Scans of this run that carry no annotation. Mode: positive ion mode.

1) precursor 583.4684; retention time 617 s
97.073, 9; 109.075, 11; 119.061, 18; 121.077, 17; 147.097, 10; 159.095, 12; 161.110, 13; 171.100, 9; 197.063, 9; 262.244, 11; 323.185, 9; 324.196, 16; 325.204, 90; 326.204, 28; 327.220, 105; 328.225, 20; 329.195, 10; 329.234, 61; 330.243, 16; 525.424, 25; 553.453, 9; 580.438, 54; 580.635, 27; 581.289, 15; 581.371, 12; 581.452, 430; 581.640, 11; 583.468, 1000

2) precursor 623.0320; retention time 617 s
269.923, 44; 287.938, 38; 289.932, 58; 290.915, 39; 331.944, 67; 341.200, 60; 351.956, 45; 393.964, 167; 413.969, 101; 415.966, 140; 455.982, 154; 457.980, 49; 475.991, 177; 477.985, 296; 478.984, 41; 540.005, 801; 541.010, 98; 558.017, 244; 563.437, 36; 565.457, 42; 606.617, 50; 621.449, 45; 623.032, 1000

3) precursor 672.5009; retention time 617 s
147.095, 16; 150.068, 23; 218.136, 45; 219.142, 16; 284.187, 38; 352.253, 436; 353.255, 118; 354.268, 46; 381.345, 18; 416.253, 741; 417.256, 188; 418.255, 43; 608.500, 284; 609.502, 119; 610.506, 38; 611.502, 23; 669.508, 57; 670.518, 23; 672.501, 1000

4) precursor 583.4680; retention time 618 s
95.058, 18; 121.075, 19; 133.077, 23; 145.077, 13; 147.096, 18; 149.114, 12; 173.118, 12; 175.127, 12; 325.203, 116; 326.207, 24; 327.219, 125; 328.222, 19; 329.207, 15; 329.237, 53; 330.241, 14; 525.422, 17; 563.450, 14; 580.443, 68; 580.632, 19; 581.454, 582; 581.638, 15; 583.468, 1000

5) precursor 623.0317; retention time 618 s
289.931, 75; 290.916, 40; 331.948, 87; 341.200, 41; 351.952, 64; 353.950, 41; 369.236, 42; 373.959, 38; 393.965, 188; 395.960, 40; 413.972, 109; 415.968, 92; 455.985, 132; 457.980, 47; 475.989, 156; 477.985, 291; 540.005, 710; 541.007, 86; 558.014, 244; 565.452, 58; 606.617, 55; 621.447, 49; 623.031, 1000

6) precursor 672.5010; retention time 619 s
150.067, 37; 161.112, 23; 218.136, 46; 284.187, 41; 352.253, 540; 353.257, 140; 354.268, 59; 381.344, 38; 416.254, 892; 417.256, 220; 418.255, 51; 419.260, 18; 608.500, 279; 609.502, 109; 610.512, 23; 611.497, 44; 613.475, 23; 669.503, 55; 669.571, 25; 670.506, 42; 672.501, 1000

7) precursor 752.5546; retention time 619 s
95.058, 41; 119.060, 55; 121.077, 42; 129.031, 41; 133.077, 46; 135.093, 48; 147.095, 49; 203.162, 81; 269.210, 49; 287.227, 38; 294.302, 84; 307.290, 140; 361.266, 1000; 362.268, 217; 363.272, 39; 392.286, 251; 393.290, 84; 466.324, 41; 495.288, 162; 496.296, 45; 497.306, 447; 498.309, 80; 499.305, 40; 581.453, 50; 583.468, 57; 611.538, 83; 612.539, 52; 749.544, 48

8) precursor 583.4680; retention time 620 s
105.044, 8; 109.075, 10; 133.079, 15; 135.094, 9; 145.079, 11; 147.097, 14; 159.101, 12; 173.113, 9; 209.068, 9; 261.137, 7; 282.260, 7; 323.188, 9; 324.192, 10; 325.204, 108; 326.206, 25; 327.221, 94; 328.224, 28; 329.196, 11; 329.233, 68; 330.240, 12; 580.445, 33; 580.638, 30; 581.281, 13; 581.358, 8; 581.453, 345; 581.606, 8; 581.638, 11; 583.468, 1000

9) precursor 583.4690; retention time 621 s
95.058, 7; 109.074, 12; 121.078, 5; 133.078, 7; 135.093, 7; 147.093, 9; 149.110, 6; 179.126, 7; 325.202, 38; 326.209, 9; 327.220, 64; 328.224, 21; 329.235, 61; 330.240, 14; 452.356, 13; 580.442, 17; 580.636, 10; 581.275, 7; 581.453, 177; 581.642, 9; 583.469, 1000

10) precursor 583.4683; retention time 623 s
95.057, 15; 105.043, 20; 109.076, 16; 123.018, 20; 123.093, 16; 135.093, 22; 159.098, 23; 161.113, 26; 175.127, 15; 282.267, 18; 323.189, 16; 324.194, 20; 325.204, 209; 326.206, 34; 327.218, 102; 328.226, 28; 329.204, 34; 329.234, 61; 330.242, 17; 331.214, 66; 452.356, 17; 453.361, 19; 580.444, 37; 580.641, 52; 581.325, 21; 581.454, 552; 581.646, 15; 583.468, 1000

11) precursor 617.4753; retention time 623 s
289.933, 20; 331.949, 15; 333.946, 14; 351.955, 24; 358.237, 16; 359.224, 22; 360.223, 13; 361.226, 17; 363.278, 54; 365.197, 31; 393.964, 44; 395.958, 16; 413.973, 44; 415.968, 34; 416.943, 14; 455.981, 51; 457.978, 17; 475.992, 35; 477.988, 75; 540.002, 225; 555.439, 41; 556.443, 16; 557.445, 19; 558.017, 71; 614.486, 58; 615.493, 353; 615.574, 32; 617.475, 1000

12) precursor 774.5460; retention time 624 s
120.942, 279; 121.077, 57; 135.094, 55; 145.977, 137; 163.989, 793; 176.972, 66; 184.055, 286; 279.108, 60; 307.289, 158; 308.292, 74; 371.254, 78; 414.268, 63; 445.269, 82; 463.219, 251; 464.226, 71; 611.537, 138; 612.547, 53; 633.522, 418; 634.522, 209; 651.528, 61; 731.502, 1000; 732.504, 514; 733.508, 123; 771.551, 77; 771.633, 241; 772.573, 99; 772.625, 169; 774.547, 978

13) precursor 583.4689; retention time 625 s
93.041, 17; 107.059, 27; 109.076, 18; 119.063, 26; 121.077, 18; 131.062, 20; 133.078, 57; 135.094, 19; 147.096, 33; 149.109, 21; 161.112, 27; 175.130, 26; 325.204, 319; 326.207, 63; 327.218, 97; 328.222, 40; 329.202, 26; 329.233, 47; 331.217, 46; 580.442, 48; 580.642, 31; 581.286, 17; 581.453, 811; 581.644, 25; 583.468, 1000

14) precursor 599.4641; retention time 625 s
93.041, 10; 95.058, 7; 121.076, 8; 159.095, 10; 167.048, 8; 175.132, 9; 237.097, 7; 264.255, 12; 282.268, 11; 283.191, 12; 339.226, 23; 340.227, 22; 341.197, 21; 341.234, 13; 343.216, 241; 344.221, 55; 345.230, 38; 421.327, 7; 539.442, 49; 540.445, 15; 541.467, 8; 565.550, 7; 581.451, 8; 582.552, 7; 596.467, 49; 597.330, 14; 597.449, 146; 599.464, 1000

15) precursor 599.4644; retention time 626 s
149.112, 6; 179.124, 6; 264.256, 15; 282.266, 28; 283.191, 5; 283.268, 7; 300.278, 6; 325.200, 6; 339.220, 16; 340.226, 16; 341.202, 27; 341.239, 8; 343.217, 238; 344.220, 45; 345.194, 6; 345.230, 27; 347.211, 6; 421.323, 6; 529.419, 7; 537.429, 7; 539.444, 46; 540.451, 13; 541.455, 7; 564.530, 7; 582.546, 17; 596.468, 60; 597.474, 85; 599.464, 1000

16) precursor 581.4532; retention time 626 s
95.058, 15; 107.059, 11; 119.062, 13; 121.080, 13; 133.077, 20; 135.096, 13; 145.081, 15; 149.077, 12; 157.081, 25; 161.115, 22; 187.129, 16; 213.149, 14; 237.096, 14; 264.259, 14; 269.211, 36; 287.222, 12; 323.188, 35; 325.204, 319; 326.207, 89; 327.192, 37; 327.218, 76; 328.229, 15; 329.236, 33; 523.425, 13; 578.665, 13; 579.353, 12; 579.436, 171; 581.453, 1000

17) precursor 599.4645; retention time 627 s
97.074, 7; 133.078, 8; 135.093, 9; 147.095, 9; 159.097, 7; 179.124, 18; 264.260, 8; 282.269, 14; 283.195, 10; 300.277, 12; 325.207, 9; 340.227, 11; 341.195, 19; 341.237, 21; 343.216, 277; 344.219, 59; 345.232, 20; 359.287, 7; 529.417, 16; 530.425, 9; 537.424, 7; 539.440, 31; 540.444, 14; 564.536, 7; 582.540, 10; 596.470, 33; 597.481, 91; 599.464, 1000

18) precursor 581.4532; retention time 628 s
105.043, 15; 107.059, 34; 109.076, 35; 123.093, 15; 131.060, 14; 145.078, 30; 147.094, 31; 159.097, 13; 161.112, 20; 163.127, 15; 171.098, 21; 185.114, 19; 187.127, 26; 269.214, 16; 323.188, 41; 325.205, 240; 326.209, 62; 327.186, 33; 327.220, 113; 328.222, 21; 329.193, 12; 329.236, 25; 418.247, 13; 474.306, 43; 578.446, 15; 579.436, 110; 579.511, 17; 581.453, 1000

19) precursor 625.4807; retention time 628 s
343.217, 22; 367.215, 86; 369.230, 20; 371.247, 32; 393.965, 26; 415.969, 22; 455.989, 21; 475.993, 36; 477.989, 57; 540.003, 139; 541.007, 34; 558.018, 47; 563.441, 185; 564.447, 59; 565.454, 76; 566.464, 22; 567.472, 74; 568.475, 23; 622.029, 1000; 623.035, 278; 623.465, 644; 625.479, 193

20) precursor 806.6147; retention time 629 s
104.080, 5; 184.054, 6; 496.317, 7; 803.617, 14; 804.608, 11; 806.615, 1000

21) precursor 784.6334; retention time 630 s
147.095, 26; 161.112, 20; 247.228, 39; 259.228, 168; 260.234, 33; 264.256, 27; 276.256, 1000; 277.259, 221; 278.265, 30; 294.268, 120; 295.271, 28; 310.300, 22; 328.312, 195; 329.316, 52; 366.328, 32; 394.362, 45; 406.360, 31; 424.374, 173; 425.375, 45; 574.558, 35; 586.555, 328; 587.558, 177; 588.568, 100; 589.572, 35; 604.566, 213; 605.568, 99; 766.623, 116; 767.624, 64

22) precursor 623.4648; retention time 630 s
84.999, 7; 135.094, 8; 145.079, 8; 147.096, 7; 331.942, 11; 351.952, 7; 364.279, 12; 367.216, 83; 368.219, 22; 369.229, 18; 393.965, 24; 413.972, 12; 415.967, 14; 455.985, 16; 475.991, 27; 477.984, 43; 540.004, 115; 541.005, 14; 558.014, 36; 563.442, 276; 564.446, 122; 565.453, 61; 566.459, 21; 606.621, 10; 620.528, 34; 621.452, 10; 621.535, 8; 623.464, 1000

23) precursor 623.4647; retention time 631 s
85.000, 7; 95.057, 7; 133.077, 7; 145.080, 7; 289.933, 8; 309.206, 8; 331.945, 15; 364.282, 8; 367.216, 51; 368.221, 12; 369.231, 13; 393.963, 29; 413.968, 11; 415.965, 13; 455.982, 20; 475.992, 15; 477.985, 33; 540.005, 97; 541.005, 7; 558.014, 30; 563.442, 276; 564.446, 123; 565.454, 67; 566.463, 19; 606.619, 11; 620.529, 34; 621.538, 10; 623.465, 1000

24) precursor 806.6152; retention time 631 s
496.317, 9; 738.573, 9; 803.597, 7; 806.615, 1000

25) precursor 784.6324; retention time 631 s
147.097, 20; 247.227, 27; 259.228, 160; 260.234, 45; 276.257, 1000; 277.259, 225; 278.261, 20; 294.268, 117; 295.271, 30; 310.302, 24; 328.311, 181; 329.314, 40; 366.330, 38; 394.361, 34; 406.361, 35; 424.373, 154; 425.377, 45; 574.562, 23; 586.557, 307; 587.558, 146; 588.568, 94; 589.572, 41; 604.565, 194; 605.570, 97; 606.573, 24; 766.620, 119; 767.626, 70

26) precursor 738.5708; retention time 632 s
136.049, 18; 146.987, 17; 184.056, 13; 315.181, 29; 331.177, 11; 333.193, 14; 358.299, 190; 359.305, 69; 360.318, 11; 376.305, 12; 407.281, 22; 408.285, 29; 482.323, 278; 483.330, 75; 484.318, 21; 485.325, 11; 614.548, 318; 615.551, 142; 616.557, 33; 663.519, 42; 664.534, 37; 665.529, 18; 735.493, 13; 735.542, 16; 735.586, 21; 736.515, 13; 736.607, 16; 738.570, 1000

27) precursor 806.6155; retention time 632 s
184.057, 5; 496.321, 7; 614.558, 8; 737.607, 5; 738.571, 41; 739.566, 17; 740.578, 8; 802.613, 5; 803.582, 14; 803.623, 16; 804.603, 12; 806.616, 1000

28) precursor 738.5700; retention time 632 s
81.040, 15; 146.988, 16; 184.056, 13; 206.136, 13; 315.181, 23; 316.188, 20; 333.197, 21; 336.317, 15; 358.300, 257; 359.306, 43; 407.280, 21; 408.278, 19; 409.289, 13; 479.346, 17; 482.324, 243; 483.327, 61; 484.321, 25; 614.547, 268; 615.552, 143; 616.557, 48; 663.530, 27; 664.524, 38; 665.545, 12; 735.506, 15; 735.594, 15; 736.514, 14; 736.562, 11; 738.569, 1000

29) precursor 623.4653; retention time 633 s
289.932, 69; 309.209, 68; 331.942, 108; 333.942, 67; 351.954, 84; 363.281, 75; 364.282, 185; 367.217, 129; 369.233, 300; 373.959, 60; 393.964, 278; 413.969, 152; 415.969, 135; 455.983, 183; 475.992, 195; 477.986, 446; 540.004, 1000; 541.007, 106; 558.017, 377; 563.443, 355; 564.447, 133; 565.456, 290; 566.465, 77; 567.464, 76; 606.619, 122; 620.530, 384; 621.538, 117; 623.464, 986

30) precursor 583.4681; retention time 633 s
325.205, 179; 326.210, 41; 327.186, 37; 327.219, 168; 328.224, 42; 329.237, 23; 580.443, 36; 580.637, 56; 581.271, 35; 581.453, 1000; 581.645, 21; 583.468, 910

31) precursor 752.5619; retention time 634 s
81.040, 45; 95.058, 56; 105.043, 36; 107.059, 36; 119.062, 50; 121.078, 57; 123.092, 30; 133.078, 34; 135.094, 44; 145.077, 32; 147.096, 38; 161.111, 35; 203.163, 83; 269.214, 68; 287.227, 40; 294.302, 106; 307.288, 150; 330.270, 29; 361.265, 1000; 362.269, 259; 383.364, 36; 392.287, 312; 393.287, 54; 466.325, 43; 498.320, 109; 499.326, 38; 611.539, 66; 612.540, 44

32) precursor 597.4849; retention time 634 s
109.077, 7; 119.063, 7; 145.080, 11; 179.049, 10; 179.125, 14; 181.106, 7; 195.083, 16; 276.159, 8; 281.177, 7; 294.269, 8; 296.283, 8; 311.187, 7; 312.310, 8; 327.220, 7; 337.146, 8; 341.235, 210; 342.241, 40; 343.216, 46; 345.236, 29; 349.257, 12; 537.424, 19; 539.448, 28; 541.454, 11; 594.461, 10; 595.287, 10; 595.331, 15; 595.472, 89; 597.484, 1000

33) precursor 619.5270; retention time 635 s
199.131, 36; 289.933, 45; 291.932, 34; 307.191, 58; 331.943, 70; 351.949, 57; 353.948, 42; 363.279, 522; 364.284, 111; 367.217, 89; 373.956, 32; 393.962, 153; 413.972, 93; 415.967, 117; 455.981, 137; 457.976, 36; 475.988, 159; 477.987, 305; 495.994, 35; 540.005, 730; 541.008, 62; 558.014, 160; 560.498, 140; 561.500, 51; 563.443, 126; 616.498, 97; 617.484, 157; 619.527, 1000

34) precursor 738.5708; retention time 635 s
184.056, 31; 315.185, 197; 316.185, 36; 331.180, 25; 333.197, 34; 358.301, 140; 359.304, 38; 361.267, 50; 407.280, 27; 408.289, 56; 479.354, 25; 482.324, 203; 483.326, 69; 484.310, 22; 484.336, 26; 613.453, 26; 614.549, 391; 615.554, 200; 616.550, 27; 664.541, 23; 671.529, 33; 681.539, 22; 723.568, 35; 735.492, 71; 735.563, 55; 736.491, 38; 736.586, 37; 738.570, 1000

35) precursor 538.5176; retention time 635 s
252.255, 102; 253.257, 24; 264.256, 1000; 265.259, 206; 282.268, 148; 283.271, 31; 520.507, 23

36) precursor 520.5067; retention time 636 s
252.254, 121; 253.262, 26; 264.256, 1000; 265.259, 180; 282.267, 128; 283.272, 24; 520.505, 22

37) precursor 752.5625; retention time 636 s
81.040, 32; 93.042, 35; 95.058, 67; 107.060, 36; 119.061, 57; 121.077, 63; 131.065, 39; 147.093, 35; 157.080, 32; 185.116, 38; 203.163, 87; 269.216, 71; 294.305, 96; 307.288, 139; 308.291, 32; 330.269, 50; 361.266, 1000; 362.268, 305; 363.278, 39; 392.285, 332; 393.289, 74; 466.324, 50; 581.453, 147; 582.457, 81; 611.540, 106; 612.533, 54; 749.572, 36; 750.581, 51

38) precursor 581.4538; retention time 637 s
109.076, 7; 121.074, 11; 123.018, 6; 147.090, 7; 151.091, 7; 159.095, 7; 166.118, 7; 171.098, 12; 175.128, 9; 185.117, 6; 241.182, 7; 264.260, 9; 268.291, 7; 269.213, 8; 282.272, 14; 299.181, 6; 323.241, 6; 324.199, 7; 325.203, 95; 326.206, 27; 327.186, 23; 327.219, 65; 329.235, 32; 578.417, 8; 578.582, 9; 578.661, 19; 579.444, 49; 581.453, 1000

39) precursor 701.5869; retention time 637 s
83.057, 298; 95.058, 318; 97.074, 681; 107.060, 185; 123.092, 233; 135.094, 226; 145.080, 189; 147.096, 429; 149.112, 255; 159.097, 268; 161.113, 498; 175.131, 181; 201.147, 441; 203.161, 442; 227.167, 187; 255.199, 492; 256.199, 217; 257.212, 235; 295.103, 898; 297.249, 266; 311.261, 587; 319.179, 1000; 338.297, 190; 402.299, 229; 409.375, 974; 410.378, 341; 698.540, 209; 699.519, 463

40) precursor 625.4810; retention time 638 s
307.194, 25; 331.948, 21; 367.217, 92; 368.220, 25; 369.230, 57; 393.965, 37; 413.970, 25; 415.969, 25; 455.986, 30; 475.991, 37; 477.985, 57; 540.005, 160; 541.007, 21; 558.015, 51; 560.499, 41; 563.440, 48; 564.454, 21; 565.458, 101; 566.459, 43; 567.471, 36; 606.613, 53; 622.029, 1000; 623.032, 289; 623.465, 158; 625.479, 360

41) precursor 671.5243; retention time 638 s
109.075, 14; 123.092, 7; 135.095, 9; 147.992, 9; 149.112, 16; 161.113, 10; 215.159, 8; 271.231, 9; 289.126, 13; 297.195, 8; 327.214, 9; 354.268, 13; 381.345, 33; 385.236, 12; 387.244, 134; 388.245, 30; 415.275, 8; 418.269, 34; 543.488, 7; 561.509, 7; 609.484, 15; 610.510, 31; 611.497, 30; 612.508, 10; 668.545, 20; 668.586, 21; 669.513, 57; 671.523, 1000

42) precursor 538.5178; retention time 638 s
93.042, 26; 105.043, 22; 117.046, 28; 137.036, 23; 163.050, 22; 223.047, 24; 252.254, 84; 253.091, 22; 253.260, 24; 262.238, 36; 264.256, 1000; 265.261, 218; 266.260, 42; 279.185, 28; 281.282, 27; 282.270, 349; 283.272, 62; 284.287, 28; 307.138, 37; 323.136, 24; 355.060, 26; 377.300, 22; 499.270, 28; 522.522, 40; 535.247, 26; 535.273, 31; 535.326, 30; 536.611, 265

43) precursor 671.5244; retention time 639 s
109.075, 13; 121.078, 9; 135.093, 6; 145.078, 6; 147.096, 15; 187.130, 5; 215.165, 5; 289.128, 7; 293.126, 6; 327.220, 12; 354.272, 10; 381.343, 14; 383.209, 6; 385.235, 6; 387.243, 172; 388.246, 34; 418.272, 17; 561.505, 6; 608.476, 6; 609.487, 10; 610.516, 11; 611.500, 27; 612.505, 10; 668.496, 12; 668.582, 19; 669.339, 5; 669.505, 33; 671.524, 1000

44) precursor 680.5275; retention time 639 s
138.029, 11; 237.097, 10; 275.110, 23; 339.240, 12; 360.279, 102; 361.285, 30; 362.293, 50; 363.303, 18; 378.294, 11; 399.241, 24; 424.280, 341; 425.282, 84; 426.279, 26; 545.488, 21; 546.488, 11; 563.444, 12; 609.485, 23; 616.526, 339; 617.532, 130; 618.532, 34; 619.543, 10; 623.460, 9; 643.486, 11; 665.500, 9; 677.472, 21; 677.528, 17; 678.547, 14; 680.528, 1000

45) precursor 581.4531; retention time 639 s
93.043, 14; 95.060, 16; 97.074, 22; 105.044, 14; 121.077, 11; 124.999, 11; 131.063, 12; 135.096, 22; 161.114, 15; 207.122, 12; 277.121, 12; 281.122, 11; 282.274, 19; 307.148, 16; 325.205, 66; 326.210, 23; 327.221, 137; 328.221, 12; 329.235, 242; 330.240, 21; 515.437, 16; 562.639, 18; 578.442, 16; 578.582, 12; 579.312, 20; 579.439, 103; 579.653, 16; 581.453, 1000

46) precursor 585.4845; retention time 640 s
107.061, 6; 327.220, 27; 328.227, 6; 329.235, 147; 330.239, 30; 331.244, 7; 582.456, 58; 583.468, 135; 585.484, 1000

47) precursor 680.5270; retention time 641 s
95.057, 10; 139.037, 10; 147.095, 11; 275.111, 23; 360.280, 145; 361.283, 49; 362.295, 70; 375.278, 9; 378.294, 9; 424.279, 328; 425.284, 76; 426.276, 18; 427.284, 10; 545.486, 12; 546.496, 16; 609.483, 11; 610.484, 10; 616.527, 278; 617.531, 167; 618.541, 29; 623.501, 10; 665.508, 9; 677.448, 9; 677.494, 14; 677.533, 20; 677.591, 9; 678.527, 16; 680.528, 1000

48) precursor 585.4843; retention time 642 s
327.221, 164; 328.224, 27; 329.205, 77; 329.236, 140; 330.235, 37; 582.458, 131; 583.271, 36; 583.469, 1000; 585.483, 906

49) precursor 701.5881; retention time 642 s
83.057, 462; 97.074, 569; 109.076, 206; 123.092, 166; 133.078, 185; 135.095, 218; 145.080, 207; 147.095, 579; 149.112, 217; 159.095, 203; 161.111, 342; 173.113, 271; 175.132, 169; 203.161, 400; 215.164, 171; 227.170, 165; 255.199, 549; 295.102, 178; 297.249, 172; 311.261, 524; 312.266, 204; 319.180, 1000; 320.187, 208; 338.299, 177; 359.286, 160; 402.294, 165; 409.376, 902; 699.532, 434

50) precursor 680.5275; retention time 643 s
163.055, 19; 275.115, 35; 283.254, 47; 301.094, 19; 359.210, 15; 360.279, 171; 361.277, 31; 362.293, 25; 378.289, 16; 424.280, 344; 425.284, 102; 545.490, 25; 546.493, 25; 609.493, 18; 610.485, 29; 611.498, 19; 613.483, 19; 613.531, 26; 616.529, 366; 617.527, 109; 618.527, 22; 620.469, 15; 623.491, 26; 677.463, 34; 677.530, 68; 678.525, 19; 678.567, 25; 680.527, 1000

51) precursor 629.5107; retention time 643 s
145.077, 14; 161.111, 14; 303.187, 21; 311.217, 21; 341.203, 21; 343.216, 29; 345.230, 25; 347.251, 14; 369.234, 14; 370.232, 41; 371.245, 44; 372.251, 29; 373.262, 91; 375.280, 16; 560.503, 19; 566.464, 54; 567.473, 108; 568.470, 45; 569.483, 69; 570.479, 24; 571.494, 22; 608.628, 17; 611.504, 21; 625.480, 17; 626.483, 227; 626.534, 137; 627.496, 585; 629.512, 1000

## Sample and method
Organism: Sarcophyton glaucum
Instrument: maXis
This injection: method: C18 reverse phase, ESI positive, maXis; strain: S. glaucum clade D; extract: dichloromethane-methanol (1:1); latitude and longitude as deposited: 7.34 N, 134.43 E; material: soft coral crude extract; setting: Pinchers
Study: Sarcophyton coral samples from Palau
Repository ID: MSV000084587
